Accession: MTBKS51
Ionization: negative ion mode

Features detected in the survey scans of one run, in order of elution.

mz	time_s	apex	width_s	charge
125.901	1030	1.5e1	3	-
686.497	1030	1.3e1	5	-
145.933	1030	1.3e1	5	-
197.814	1030	8.5e0	6	-
381.240	1030	6.1e0	5	-
699.518	1031	2.4e1	2	-
390.905	1031	2.2e1	4	-
441.262	1031	6.1e0	4	-
218.825	1032	2.9e1	6	-
694.546	1032	2.9e1	13	-
745.459	1032	1.2e1	6	-
916.671	1032	9.1e0	4	-
505.193	1032	7.1e0	5	-
599.378	1032	2.0e1	5	-
114.936	1032	1.5e1	5	-
132.994	1032	1.2e1	6	-
798.550	1033	7.1e0	5	-
708.518	1033	1.6e1	8	-
707.503	1033	1.3e1	4	-
717.552	1033	8.1e0	6	-
368.960	1034	6.1e0	4	-
263.164	1034	2.8e1	10	-
528.468	1034	1.9e1	3	-
637.147	1034	1.2e1	4	-
713.191	1035	2.9e1	2	-
805.623	1035	2.2e1	5	-
437.338	1035	2.9e1	3	-
330.881	1035	1.8e1	5	-
197.860	1035	1.5e1	10	-
765.555	1036	9.1e0	3	-
700.508	1036	1.8e1	2	-
182.986	1036	1.5e1	6	-
421.306	1036	9.1e0	4	-
118.925	1037	1.9e1	3	-
438.340	1037	9.1e0	3	-
125.907	1037	7.1e0	6	-
233.161	1037	6.1e0	4	-
121.032	1037	4.1e0	7	-
218.829	1037	1.8e1	6	-
721.544	1037	1.5e1	5	-
